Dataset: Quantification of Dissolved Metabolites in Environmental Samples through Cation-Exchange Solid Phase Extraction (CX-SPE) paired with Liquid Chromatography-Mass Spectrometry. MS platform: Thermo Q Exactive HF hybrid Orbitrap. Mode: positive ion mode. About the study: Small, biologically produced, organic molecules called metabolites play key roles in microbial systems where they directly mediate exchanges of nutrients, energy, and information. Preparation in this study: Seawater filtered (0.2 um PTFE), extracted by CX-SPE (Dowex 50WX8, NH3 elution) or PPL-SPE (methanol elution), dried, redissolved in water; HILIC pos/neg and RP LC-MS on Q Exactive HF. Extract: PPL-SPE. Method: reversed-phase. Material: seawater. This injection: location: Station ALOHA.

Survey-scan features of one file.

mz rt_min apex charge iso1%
399.129 2.10 7.4e4 - -
143.070 2.11 2.2e5 - -
267.134 2.11 1.5e5 - -
167.070 2.11 1.2e5 - -
161.081 2.11 7.0e4 - -
247.992 2.11 6.7e4 - -
341.123 2.11 8.6e4 - -
222.534 2.11 8.1e4 - -
365.158 2.12 3.9e5 1 16
188.563 2.12 2.2e5 - -
210.113 2.12 8.4e4 - -
248.149 2.12 7.5e4 - -
225.073 2.12 7.4e4 - -
214.253 2.12 7.3e4 - -
148.112 2.12 6.4e4 - -
216.096 2.12 3.6e5 - -
213.925 2.12 1.1e5 - -
141.091 2.13 4.1e5 - -
150.128 2.13 1.2e5 - -
223.097 2.13 1.1e5 - -
400.161 2.13 9.8e4 - -
251.139 2.13 9.5e4 - -
283.175 2.13 6.4e4 - -
187.097 2.13 1.5e5 - -
352.197 2.13 1.4e5 - -
351.188 2.13 7.7e4 - -
183.102 2.14 3.0e5 - -
260.151 2.14 1.7e5 - -
211.096 2.14 6.6e4 - -
110.522 2.14 9.4e4 - -
404.249 2.15 2.7e5 - -
383.134 2.15 8.3e4 - -
281.150 2.15 1.8e5 - -
526.253 2.15 7.6e4 - -
174.113 2.16 7.0e4 - -
262.165 2.17 6.6e4 - -
268.118 2.18 9.0e4 - -
167.963 2.18 8.1e4 - -
190.068 2.18 8.0e4 - -
379.137 2.18 7.8e4 - -
304.139 2.19 6.4e4 - -
339.119 2.19 9.8e4 - -
185.559 2.20 1.2e5 - -
148.522 2.20 7.5e4 - -
124.076 2.21 1.7e5 - -
311.160 2.21 1.1e5 - -
391.194 2.21 9.4e4 - -
120.045 2.21 7.0e4 - -
283.118 2.21 6.4e4 - -
185.117 2.21 7.6e4 - -
277.098 2.21 7.4e4 - -
123.117 2.22 1.6e5 - -
154.086 2.22 6.7e4 - -
174.091 2.22 2.3e5 - -
162.583 2.22 1.5e5 - -
226.288 2.22 8.1e4 - -
381.118 2.22 7.2e4 - -
311.128 2.22 6.9e4 - -
228.173 2.23 5.4e5 1 14
265.118 2.23 9.2e4 - -
412.160 2.23 6.8e4 - -
337.128 2.23 6.6e4 - -
265.131 2.23 2.4e5 - -
300.265 2.23 2.1e5 - -
326.280 2.23 1.4e5 - -
337.140 2.23 1.3e5 - -
229.072 2.23 1.0e5 - -
216.094 2.24 3.4e5 - -
92.523 2.24 9.5e4 - -
151.950 2.24 6.6e4 - -
328.197 2.25 9.1e4 - -
146.079 2.25 6.9e4 - -
208.097 2.25 6.8e4 - -
226.107 2.25 2.7e5 - -
110.522 2.25 1.3e5 - -
182.118 2.25 1.1e5 - -
428.156 2.25 8.2e4 - -
184.986 2.25 7.7e4 - -
411.129 2.25 7.6e4 - -
160.031 2.25 7.2e4 - -
372.187 2.26 2.5e5 1 18
240.123 2.26 1.0e5 - -
99.014 2.26 7.1e4 - -
377.142 2.26 7.0e4 - -
243.065 2.26 6.9e4 - -
406.205 2.26 3.2e5 1 20
429.281 2.26 1.3e5 - -
227.092 2.26 7.6e4 - -
442.171 2.26 6.5e4 - -
401.250 2.27 3.2e5 - -
400.218 2.27 6.8e4 - -
99.532 2.27 3.0e5 - -
111.969 2.27 1.4e5 - -
110.060 2.27 1.1e5 - -
222.113 2.27 8.0e4 - -
274.165 2.27 7.8e4 - -
99.014 2.29 6.4e4 - -
154.159 2.30 3.4e5 1 11
174.113 2.30 1.0e5 - -
156.102 2.30 8.3e4 - -
110.522 2.31 1.2e5 - -
216.096 2.31 3.6e5 - -
444.281 2.31 2.9e5 1 25
136.076 2.31 1.0e5 - -
208.133 2.31 8.0e4 - -
570.280 2.34 2.4e5 1 23
187.054 2.34 1.6e5 - -
153.102 2.34 9.2e4 - -
519.321 2.34 7.7e4 - -
199.097 2.35 1.2e5 - -
250.051 2.35 7.1e4 - -
518.318 2.35 2.9e5 - -
232.120 2.35 1.1e5 - -
150.055 2.35 1.1e5 - -
177.552 2.35 7.7e4 - -
270.653 2.35 7.3e4 - -
197.097 2.37 2.7e5 1 18
295.165 2.37 7.0e4 - -
151.092 2.37 4.0e5 - -
304.152 2.37 2.8e5 - -
332.184 2.37 2.3e5 - -
111.044 2.37 1.6e5 - -
179.086 2.37 1.2e5 - -
306.149 2.37 1.0e5 - -
334.181 2.37 7.4e4 - -
220.097 2.37 7.3e4 - -
222.534 2.37 6.7e4 - -
446.296 2.38 4.2e5 1 17
287.126 2.38 3.5e5 1 12
309.108 2.38 2.7e5 - -
218.175 2.38 1.1e5 - -
173.117 2.38 1.0e5 - -
311.105 2.38 8.9e4 - -
401.238 2.39 3.9e5 1 21
371.134 2.39 7.5e4 - -
213.112 2.40 1.3e5 - -
404.093 2.40 6.8e4 - -
412.254 2.41 4.8e5 1 22
338.124 2.43 6.8e4 - -
110.522 2.46 8.7e4 - -
248.051 2.47 7.5e4 - -
217.107 2.48 1.0e5 - -
324.202 2.49 7.9e4 - -
280.176 2.49 7.9e4 - -
432.244 2.49 2.8e5 1 17
296.171 2.50 3.1e5 1 13
301.126 2.50 8.2e4 - -
110.522 2.50 8.0e4 - -
281.150 2.50 7.0e4 - -
127.076 2.51 2.2e5 - -
163.087 2.51 1.5e5 - -
460.276 2.51 7.4e4 - -
109.102 2.51 4.2e5 1 12
282.191 2.51 1.1e5 - -
149.953 2.51 1.0e5 - -
216.159 2.51 8.3e4 - -
237.124 2.51 7.6e4 - -
148.522 2.51 7.3e4 - -
210.149 2.52 1.4e5 - -
110.522 2.52 8.4e4 - -
164.107 2.53 2.3e5 - -
185.081 2.54 1.0e5 - -
214.253 2.54 7.4e4 - -
213.924 2.55 9.9e4 - -
264.005 2.55 9.3e4 - -
125.060 2.56 2.0e5 - -
110.522 2.56 7.6e4 - -
465.231 2.56 8.3e4 - -
262.007 2.57 9.8e4 - -
478.286 2.58 3.2e5 1 24
281.160 2.58 1.5e5 - -
297.191 2.59 5.2e5 1 15
303.142 2.59 3.2e5 1 14
326.217 2.59 2.0e5 - -
167.055 2.59 1.8e5 - -
152.107 2.59 1.3e5 - -
259.165 2.59 1.1e5 - -
190.072 2.59 9.2e4 - -
335.147 2.59 6.7e4 - -
298.186 2.59 4.8e5 1 15
128.107 2.59 1.5e5 - -
149.045 2.59 1.3e5 - -
295.129 2.59 6.8e4 - -
326.196 2.59 6.5e4 - -
244.154 2.60 8.0e4 - -
216.123 2.60 7.7e4 - -
110.522 2.61 8.7e4 - -
353.171 2.61 6.4e4 - -
396.223 2.62 9.7e4 - -
398.239 2.62 7.5e4 - -
261.143 2.62 6.8e4 - -
226.180 2.63 7.6e4 - -
129.091 2.63 2.4e5 - -
328.197 2.64 5.6e5 1 13
333.152 2.64 1.6e5 - -
356.228 2.64 1.1e5 - -
133.968 2.64 6.7e4 - -
311.170 2.65 7.3e4 - -
210.113 2.65 7.8e4 - -
110.522 2.66 7.9e4 - -
